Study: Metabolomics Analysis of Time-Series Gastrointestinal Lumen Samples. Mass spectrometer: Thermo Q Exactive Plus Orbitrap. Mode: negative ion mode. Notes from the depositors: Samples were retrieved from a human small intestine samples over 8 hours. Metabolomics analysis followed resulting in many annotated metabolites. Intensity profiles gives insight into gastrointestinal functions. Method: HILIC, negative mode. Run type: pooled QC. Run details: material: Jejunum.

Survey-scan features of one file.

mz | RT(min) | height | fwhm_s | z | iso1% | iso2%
697.204 | 9.45 | 1.0e5 | 2 | - | - | -
133.013 | 9.46 | 1.5e5 | 3 | - | - | -
601.138 | 9.46 | 1.3e5 | 4 | 1 | 23 | -
261.072 | 9.46 | 5.2e5 | 4 | 1 | 9 | -
78.957 | 9.46 | 2.3e5 | 2 | - | - | -
304.114 | 9.46 | 2.1e5 | 4 | 1 | 12 | -
262.104 | 9.47 | 4.6e5 | 3 | 1 | 10 | -
319.125 | 9.47 | 2.2e5 | 5 | 1 | 11 | -
225.098 | 9.47 | 1.5e5 | 3 | 1 | 11 | -
134.041 | 9.49 | 2.7e5 | 7 | - | - | -
293.044 | 9.49 | 1.8e5 | 3 | - | - | -
91.058 | 9.49 | 2.6e5 | 8 | - | - | -
489.143 | 9.49 | 9.6e4 | 13 | 1 | 24 | -
164.956 | 9.50 | 9.4e4 | 6 | - | - | -
255.007 | 9.50 | 1.1e5 | 5 | - | - | -
275.976 | 9.50 | 1.1e5 | 13 | 1 | 7 | -
293.087 | 9.50 | 9.5e4 | 6 | - | - | -
78.957 | 9.50 | 3.3e5 | 3 | - | - | -
317.109 | 9.50 | 2.5e5 | 3 | 1 | 13 | -
334.125 | 9.50 | 1.5e5 | 3 | 1 | 9 | -
377.130 | 9.50 | 1.0e5 | 3 | - | - | -
246.072 | 9.52 | 3.7e5 | 3 | 1 | 9 | -
289.115 | 9.52 | 3.1e5 | 3 | 1 | 11 | -
78.958 | 9.53 | 3.0e5 | 2 | - | - | -
215.066 | 9.53 | 2.0e5 | 3 | 1 | 12 | -
161.055 | 9.53 | 9.9e4 | 3 | - | - | -
335.074 | 9.55 | 2.5e5 | 2 | 1 | 13 | 7
132.866 | 9.55 | 2.4e5 | 5 | - | - | -
420.173 | 9.55 | 2.3e5 | 2 | 1 | 15 | -
133.013 | 9.55 | 1.5e5 | 8 | - | - | -
362.119 | 9.55 | 1.0e5 | 2 | - | - | -
131.033 | 9.56 | 1.2e5 | 6 | - | - | -
290.098 | 9.56 | 2.9e5 | 3 | 1 | 9 | -
601.137 | 9.57 | 2.6e5 | 3 | 1 | 20 | 7
292.114 | 9.57 | 2.3e5 | 3 | 1 | 10 | -
617.153 | 9.57 | 1.2e5 | 2 | 1 | 22 | -
539.137 | 9.57 | 7.5e5 | 2 | 1 | 22 | 33
503.160 | 9.57 | 3.6e5 | 3 | 1 | 21 | 5
334.125 | 9.57 | 1.7e5 | 3 | 1 | 14 | -
404.177 | 9.57 | 1.3e5 | 3 | 1 | 20 | -
697.203 | 9.57 | 1.1e5 | 2 | 1 | 26 | -
639.217 | 9.58 | 3.3e5 | 2 | 1 | 24 | 8
261.072 | 9.58 | 2.8e5 | 3 | 1 | 9 | -
243.061 | 9.58 | 1.2e5 | 3 | 1 | 13 | -
683.224 | 9.58 | 9.4e4 | 2 | 1 | 24 | -
133.049 | 9.59 | 2.3e5 | 2 | - | - | -
411.198 | 9.59 | 1.1e5 | 3 | - | - | -
171.040 | 9.59 | 1.8e5 | 4 | - | - | -
333.058 | 9.59 | 1.5e5 | 2 | - | - | -
91.002 | 9.60 | 7.3e5 | 3 | - | - | -
255.109 | 9.60 | 5.5e5 | 3 | 1 | 10 | -
89.023 | 9.60 | 3.1e5 | 8 | - | - | -
347.215 | 9.60 | 3.0e5 | 3 | 1 | 17 | 20
179.141 | 9.60 | 2.6e5 | 3 | - | - | -
521.326 | 9.60 | 1.9e5 | 3 | 1 | 15 | 18
369.197 | 9.60 | 1.5e5 | 3 | - | - | -
156.076 | 9.60 | 1.5e5 | 3 | 1 | 9 | -
138.125 | 9.60 | 1.4e5 | 3 | - | - | -
242.150 | 9.60 | 1.2e5 | 8 | 1 | 13 | -
276.083 | 9.60 | 1.2e5 | 4 | - | - | -
354.259 | 9.60 | 9.4e4 | 3 | - | - | -
260.088 | 9.61 | 5.1e5 | 3 | 1 | 10 | -
134.041 | 9.61 | 3.3e5 | 10 | - | - | -
174.100 | 9.61 | 2.0e5 | 3 | - | - | -
241.091 | 9.62 | 2.9e5 | 7 | 1 | 9 | -
289.114 | 9.62 | 1.1e5 | 5 | - | - | -
349.135 | 9.62 | 9.9e4 | 3 | - | - | -
239.114 | 9.62 | 2.1e5 | 4 | 1 | 11 | -
359.131 | 9.62 | 1.3e5 | 2 | - | - | -
270.156 | 9.62 | 9.5e4 | 7 | - | - | -
639.218 | 9.64 | 2.5e5 | 3 | 1 | 21 | 9
677.272 | 9.64 | 1.6e5 | 3 | 1 | 29 | -
658.230 | 9.64 | 1.6e5 | 2 | 1 | 25 | -
601.138 | 9.64 | 1.1e5 | 3 | 1 | 20 | -
683.224 | 9.64 | 9.3e4 | 2 | 1 | 36 | -
333.104 | 9.65 | 1.1e5 | 3 | - | - | -
133.049 | 9.66 | 2.9e5 | 5 | - | - | -
91.002 | 9.67 | 7.0e5 | 3 | - | - | -
211.082 | 9.67 | 4.6e5 | 3 | 1 | 11 | 56
158.086 | 9.67 | 3.8e5 | 3 | - | - | -
146.100 | 9.67 | 2.8e5 | 2 | - | - | -
113.023 | 9.67 | 1.5e5 | 29 | - | - | -
409.121 | 9.67 | 1.2e5 | 3 | 1 | 21 | -
205.034 | 9.67 | 1.0e5 | 29 | - | - | -
153.147 | 9.68 | 6.1e5 | 3 | 1 | 6 | -
105.018 | 9.68 | 4.9e5 | 8 | 1 | 2 | -
319.125 | 9.68 | 3.9e5 | 3 | 1 | 13 | -
134.041 | 9.68 | 3.9e5 | 4 | 1 | 11 | 7
91.058 | 9.68 | 3.8e5 | 13 | - | - | -
332.031 | 9.68 | 3.1e5 | 3 | 1 | 17 | -
147.028 | 9.68 | 3.1e5 | 9 | - | - | -
209.065 | 9.68 | 2.0e5 | 28 | - | - | -
308.098 | 9.68 | 1.4e5 | 35 | 1 | 17 | -
75.007 | 9.68 | 1.4e5 | 37 | - | - | -
131.033 | 9.68 | 1.3e5 | 13 | - | - | -
100.932 | 9.68 | 1.2e5 | 18 | - | - | -
119.033 | 9.68 | 9.5e4 | 11 | - | - | -
376.146 | 9.68 | 2.2e5 | 2 | 1 | 15 | -
177.039 | 9.68 | 1.7e5 | 32 | - | - | -
88.039 | 9.68 | 9.7e4 | 10 | - | - | -
89.023 | 9.69 | 3.2e5 | 11 | 1 | 4 | -
133.049 | 9.69 | 3.1e5 | 4 | 1 | 4 | 7
406.157 | 9.69 | 3.0e5 | 3 | 1 | 16 | -
334.125 | 9.69 | 1.8e5 | 3 | 1 | 13 | -
393.162 | 9.69 | 1.2e5 | 3 | 1 | 25 | -
249.061 | 9.69 | 1.1e5 | 12 | - | - | -
347.120 | 9.70 | 2.4e5 | 3 | 1 | 15 | -
305.109 | 9.70 | 1.3e5 | 5 | - | - | -
316.125 | 9.70 | 1.1e5 | 4 | - | - | -
320.109 | 9.71 | 3.9e5 | 3 | 1 | 13 | -
260.088 | 9.71 | 2.3e5 | 4 | 1 | 9 | -
133.094 | 9.71 | 2.3e5 | 1 | - | - | -
163.023 | 9.71 | 1.6e5 | 19 | - | - | -
217.034 | 9.71 | 1.3e5 | 2 | - | - | -
416.153 | 9.71 | 1.1e5 | 2 | - | - | -
242.077 | 9.71 | 1.0e5 | 4 | - | - | -
247.056 | 9.71 | 1.8e5 | 4 | - | - | -
132.866 | 9.71 | 1.6e5 | 7 | - | - | -
258.038 | 9.72 | 2.8e5 | 2 | - | - | -
283.104 | 9.72 | 2.5e5 | 3 | 1 | 17 | -
78.957 | 9.72 | 1.6e5 | 12 | - | - | -
306.093 | 9.72 | 1.4e5 | 2 | - | - | -
524.221 | 9.72 | 1.1e5 | 3 | 1 | 27 | -
404.141 | 9.74 | 2.7e5 | 3 | 1 | 19 | -
338.084 | 9.74 | 1.9e5 | 3 | 1 | 10 | -
499.129 | 9.74 | 1.5e5 | 2 | 1 | 16 | -
478.178 | 9.75 | 4.1e5 | 3 | 1 | 22 | 4
201.050 | 9.75 | 3.1e5 | 4 | 1 | 7 | -
219.061 | 9.75 | 2.7e5 | 3 | 1 | 8 | -
255.109 | 9.75 | 1.5e5 | 3 | 1 | 9 | -
278.098 | 9.77 | 2.6e5 | 2 | 1 | 12 | -
282.120 | 9.77 | 1.9e5 | 3 | 1 | 12 | -
112.984 | 9.78 | 4.5e5 | 16 | - | - | -
541.134 | 9.78 | 1.1e5 | 10 | - | - | -
216.134 | 9.78 | 1.4e5 | 3 | 1 | 11 | -
241.093 | 9.79 | 3.6e5 | 3 | 1 | 10 | -
333.104 | 9.79 | 1.0e5 | 3 | - | - | -
347.120 | 9.79 | 1.9e5 | 2 | 1 | 14 | -
317.146 | 9.79 | 1.7e5 | 7 | - | - | -
711.219 | 9.80 | 1.8e5 | 2 | 1 | 32 | 11
665.213 | 9.80 | 1.2e5 | 2 | 1 | 27 | -
632.203 | 9.80 | 1.1e5 | 3 | 1 | 29 | -
503.161 | 9.81 | 5.6e5 | 5 | 1 | 19 | -
539.137 | 9.82 | 3.5e5 | 11 | - | - | -
246.145 | 9.82 | 3.4e5 | 4 | 1 | 11 | -
341.108 | 9.83 | 5.1e5 | 3 | 1 | 14 | 3
377.084 | 9.83 | 6.9e5 | 2 | 1 | 12 | 28
211.082 | 9.83 | 3.2e5 | 4 | 1 | 12 | -
533.171 | 9.83 | 2.6e5 | 2 | 1 | 20 | 6
455.101 | 9.83 | 1.1e5 | 2 | 1 | 20 | -
404.103 | 9.83 | 1.0e5 | 2 | - | - | -
282.120 | 9.84 | 2.0e5 | 3 | 1 | 13 | -
192.928 | 9.85 | 2.3e5 | 6 | - | - | -
102.932 | 9.85 | 1.4e5 | 5 | - | - | -
194.923 | 9.85 | 1.0e5 | 5 | - | - | -
90.932 | 9.85 | 1.0e5 | 5 | - | - | -
112.984 | 9.85 | 4.4e5 | 3 | - | - | -
268.104 | 9.85 | 2.3e5 | 5 | 1 | 12 | -
146.922 | 9.86 | 2.9e5 | 3 | 1 | 5 | 38
362.131 | 9.86 | 1.5e5 | 3 | 1 | 18 | 7
112.984 | 9.86 | 4.7e5 | 6 | - | - | -
116.927 | 9.86 | 1.4e5 | 19 | - | - | -
96.968 | 9.87 | 2.3e5 | 2 | - | - | -
463.178 | 9.88 | 1.2e5 | 2 | 1 | 17 | -
711.219 | 9.89 | 2.0e5 | 2 | 1 | 25 | 8
202.118 | 9.89 | 2.2e5 | 3 | 1 | 9 | -
241.093 | 9.89 | 2.2e5 | 3 | 1 | 8 | -
133.013 | 9.91 | 2.6e5 | 3 | - | - | -
96.968 | 9.91 | 2.1e5 | 2 | - | - | -
163.023 | 9.91 | 1.2e5 | 1 | - | - | -
401.045 | 9.92 | 1.4e5 | 2 | 1 | 14 | -
274.140 | 9.92 | 1.6e5 | 4 | 1 | 13 | -
133.013 | 9.93 | 3.3e5 | 1 | - | - | -
132.866 | 9.93 | 2.3e5 | 24 | - | - | -
116.927 | 9.93 | 1.2e5 | 1 | - | - | -
78.957 | 9.93 | 1.0e5 | 4 | - | - | -
149.044 | 9.95 | 2.0e5 | 7 | - | - | -
232.129 | 9.97 | 3.0e5 | 3 | 1 | 10 | -
357.103 | 9.97 | 2.0e5 | 2 | 1 | 14 | -
132.029 | 9.97 | 1.8e5 | 4 | - | - | -
116.927 | 9.97 | 1.1e5 | 2 | - | - | -
78.957 | 9.98 | 9.4e4 | 6 | - | - | -
96.968 | 9.98 | 2.4e5 | 4 | - | - | -
133.013 | 9.99 | 5.4e5 | 3 | 1 | 5 | 1
259.043 | 10.00 | 2.2e5 | 7 | - | - | -
260.124 | 10.00 | 1.6e5 | 6 | - | - | -
112.984 | 10.00 | 5.1e5 | 8 | - | - | -
195.050 | 10.00 | 4.0e5 | 19 | - | - | -
405.100 | 10.00 | 1.7e5 | 5 | 1 | 16 | -
259.140 | 10.00 | 1.3e5 | 4 | 1 | 12 | -
96.959 | 10.01 | 1.0e5 | 4 | - | - | -
243.041 | 10.03 | 4.2e5 | 3 | 1 | 6 | 9
371.118 | 10.03 | 1.6e5 | 12 | 1 | 15 | -
260.998 | 10.03 | 1.0e5 | 2 | - | - | -
304.981 | 10.06 | 7.2e5 | 2 | - | - | -
289.023 | 10.06 | 5.8e5 | 2 | 1 | 7 | 3
196.922 | 10.06 | 3.1e5 | 2 | - | - | -
465.018 | 10.06 | 2.1e5 | 2 | - | - | -
237.887 | 10.06 | 1.8e5 | 2 | 1 | 16 | -
291.002 | 10.06 | 1.6e5 | 2 | - | - | -
